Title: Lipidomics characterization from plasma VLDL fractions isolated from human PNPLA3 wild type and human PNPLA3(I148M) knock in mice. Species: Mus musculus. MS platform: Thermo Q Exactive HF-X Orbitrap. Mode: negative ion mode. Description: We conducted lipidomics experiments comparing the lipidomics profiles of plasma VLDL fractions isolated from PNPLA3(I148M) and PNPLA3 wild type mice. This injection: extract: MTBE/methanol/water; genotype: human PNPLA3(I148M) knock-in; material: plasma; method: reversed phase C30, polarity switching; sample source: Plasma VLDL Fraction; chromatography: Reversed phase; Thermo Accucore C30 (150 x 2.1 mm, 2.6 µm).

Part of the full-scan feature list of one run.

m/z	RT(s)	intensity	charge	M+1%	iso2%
248.8993	46	4.6e5	-	-	-
312.9112	51	5.3e5	-	-	-
356.9013	55	1.6e6	-	-	-
560.8765	55	4.1e5	-	-	-
358.8994	56	7.4e5	-	-	-
346.8723	57	3.7e6	-	-	-
348.8700	58	2.9e6	1	2	17
205.8396	59	1.7e7	-	-	-
207.8365	59	1.6e7	-	-	-
257.8193	59	1.1e7	-	-	-
209.8336	59	5.6e6	-	-	-
299.8665	59	1.8e6	-	-	-
297.8694	59	1.7e6	-	-	-
341.9135	59	1.1e6	-	-	-
339.9165	59	9.3e5	-	-	-
219.8452	59	7.2e5	-	-	-
200.8052	59	7.0e5	-	-	-
301.8634	59	5.8e5	-	-	-
265.8512	59	5.6e5	-	-	-
223.8486	59	5.3e5	-	-	-
267.8480	59	4.6e5	-	-	-
215.8684	60	2.2e6	-	-	-
217.8654	60	1.4e6	-	-	-
241.9945	60	6.7e5	-	-	-
221.8515	60	4.6e5	-	-	-
249.0455	60	4.6e5	-	-	-
226.9945	60	4.3e5	-	-	-
248.9015	63	5.2e5	-	-	-
201.8018	69	4.6e5	-	-	-
209.0947	77	7.8e5	1	8	-
225.0719	77	9.5e5	1	8	-
536.9754	78	6.3e5	1	17	58
205.8395	79	2.5e6	-	-	-
207.8366	79	2.3e6	-	-	-
215.8684	79	8.3e5	-	-	-
209.8337	79	7.8e5	-	-	-
217.8654	79	5.4e5	-	-	-
273.8278	79	5.3e5	-	-	-
237.1263	83	7.9e5	1	11	-
249.0447	84	4.7e5	-	-	-
293.1764	85	8.0e5	1	20	-
248.9009	97	4.5e5	-	-	-
265.1484	99	7.0e5	1	14	-
433.1412	101	7.3e5	1	31	-
212.8817	119	4.1e5	-	-	-
311.1692	120	6.8e5	1	20	-
249.0454	120	5.0e5	-	-	-
248.9017	125	4.9e5	-	-	-
538.3161	136	1.4e6	1	30	5
612.3319	137	3.7e6	1	37	7
249.0455	140	5.3e5	-	-	-
231.9317	141	8.5e5	-	-	-
524.2792	142	4.7e6	1	31	6
325.1847	142	4.7e5	1	23	-
588.3319	146	6.0e6	1	32	7
346.8723	146	5.9e6	-	-	-
356.9012	146	3.1e6	-	-	-
249.0486	147	4.4e5	-	-	-
357.1035	148	3.6e6	1	11	2
564.3317	151	1.3e7	1	31	7
500.2794	151	2.5e6	1	31	4
504.3106	151	5.3e5	1	29	-
476.2790	157	1.3e6	1	28	4
248.8980	163	4.4e5	-	-	-
590.3475	171	7.1e5	1	36	-
249.0454	175	5.1e5	-	-	-
248.9046	175	4.1e5	-	-	-
357.1034	184	6.6e6	1	12	2
343.0876	184	5.0e5	-	-	-
329.1084	186	8.7e5	-	-	-
608.3193	188	1.3e6	-	-	-
243.1101	189	8.6e5	1	11	-
289.1157	189	4.1e5	1	11	-
540.3317	190	8.6e7	1	28	5
480.3103	190	3.9e6	1	24	6
1035.6656	190	9.5e5	1	59	17
570.8909	190	4.5e5	-	-	-
586.9038	191	4.3e5	-	-	-
315.0927	192	1.3e6	1	11	-
572.8879	192	4.5e5	-	-	-
560.8765	195	1.3e6	-	-	-
249.0461	195	5.3e5	-	-	-
286.0661	197	5.9e5	-	-	-
452.2791	199	1.6e6	1	27	-
562.8749	199	5.5e5	-	-	-
573.3911	200	7.4e6	1	31	5
572.3850	200	4.4e5	-	-	-
566.3474	202	1.3e7	1	30	6
248.9013	202	5.3e5	-	-	-
506.3257	203	4.7e5	1	26	-
337.9065	207	4.1e5	-	-	-
485.3388	210	2.6e6	1	26	5
478.2948	211	8.0e5	1	24	-
231.9317	211	6.0e5	-	-	-
314.9094	211	5.5e5	-	-	-
210.8839	211	5.1e5	-	-	-
248.8973	211	4.0e5	-	-	-
249.0497	213	4.5e5	-	-	-
312.9112	214	1.2e6	-	-	-
248.9048	214	4.3e5	-	-	-
